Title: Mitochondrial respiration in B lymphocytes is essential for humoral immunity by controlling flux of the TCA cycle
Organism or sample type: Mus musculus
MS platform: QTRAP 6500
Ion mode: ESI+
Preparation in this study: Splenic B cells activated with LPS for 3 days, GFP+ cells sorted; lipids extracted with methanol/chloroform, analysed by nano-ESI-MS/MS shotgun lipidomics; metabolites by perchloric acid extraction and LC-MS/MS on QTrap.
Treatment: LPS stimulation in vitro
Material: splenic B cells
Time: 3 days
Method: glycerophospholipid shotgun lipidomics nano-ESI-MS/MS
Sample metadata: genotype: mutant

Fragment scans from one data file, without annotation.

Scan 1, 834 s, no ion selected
797.59: 11
796.70: 20
796.43: 21
788.65: 17
787.62: 14
786.58: 31
784.52: 7
772.71: 10
772.46: 8
762.73: 13
762.50: 11
761.70: 37
761.47: 37
760.70: 100
760.47: 78
759.70: 10
759.46: 12
758.57: 31
747.71: 17
747.45: 14
746.70: 41
746.47: 45
735.55: 21
734.70: 69
734.47: 62
733.57: 31
732.56: 76
721.66: 7
720.60: 22
718.66: 15
718.38: 9
707.66: 12
706.70: 23
706.47: 26
704.64: 7
704.40: 7

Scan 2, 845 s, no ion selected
797.64: 9
796.61: 18
788.80: 15
788.54: 16
787.76: 13
787.52: 12
786.56: 28
772.59: 11
762.70: 14
762.48: 11
761.57: 39
760.56: 100
759.58: 17
758.70: 27
758.51: 23
758.31: 17
747.79: 16
747.59: 15
747.41: 15
746.73: 47
746.51: 50
735.65: 20
735.36: 16
734.63: 57
734.45: 54
734.24: 16
733.59: 35
732.65: 72
732.37: 55
720.58: 21
718.64: 17
718.38: 18
707.70: 9
707.45: 8
706.69: 26
706.42: 22

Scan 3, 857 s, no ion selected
808.64: 8
808.42: 8
760.61: 32
760.30: 26
759.69: 21
759.47: 20
758.75: 43
758.55: 53
758.32: 43
748.78: 10
748.61: 9
747.73: 30
747.48: 32
746.74: 62
746.46: 69
744.65: 10
744.41: 8
735.65: 25
735.41: 23
734.75: 54
734.59: 63
734.42: 63
733.66: 32
733.39: 34
732.60: 100
732.31: 86
730.51: 9
720.75: 14
720.52: 15
718.61: 13
718.31: 11
707.69: 8
707.51: 10
706.65: 38
706.36: 24
704.54: 10

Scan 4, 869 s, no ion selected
797.59: 9
796.70: 26
796.45: 17
788.78: 14
788.62: 14
787.65: 14
787.41: 11
786.74: 33
786.48: 27
784.57: 9
762.71: 11
762.46: 9
761.66: 37
761.40: 24
760.65: 100
760.41: 74
759.65: 13
759.41: 10
758.60: 24
758.31: 18
747.65: 23
746.62: 56
735.58: 30
734.70: 64
734.46: 64
733.70: 29
733.51: 27
733.30: 22
732.61: 80
732.32: 57
720.75: 13
720.59: 18
720.41: 16
718.69: 16
718.48: 18
706.51: 26

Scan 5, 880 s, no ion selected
797.76: 7
796.69: 18
796.47: 20
788.78: 12
788.60: 13
788.42: 11
787.61: 15
787.35: 10
786.76: 27
786.55: 28
784.70: 7
774.65: 8
772.62: 9
762.58: 14
761.69: 37
761.51: 41
760.75: 84
760.53: 100
759.65: 13
758.70: 31
758.41: 24
747.65: 20
747.41: 18
746.58: 59
744.61: 7
735.57: 21
734.58: 65
733.57: 27
732.64: 76
732.37: 62
720.54: 16
718.65: 17
718.41: 13
707.56: 9
706.54: 26
704.48: 7

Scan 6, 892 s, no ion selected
796.65: 19
796.40: 14
788.69: 15
788.41: 12
787.62: 15
786.61: 34
784.46: 7
774.71: 7
772.71: 10
772.46: 11
762.57: 13
761.66: 39
761.41: 32
760.57: 100
759.69: 11
759.46: 11
758.56: 36
748.70: 9
748.51: 9
747.70: 23
747.47: 19
746.58: 56
735.55: 21
734.57: 72
733.57: 28
733.15: 7
732.54: 75
720.62: 20
720.32: 12
718.65: 19
718.40: 15
707.64: 9
707.37: 9
706.64: 27
706.40: 25
704.65: 8
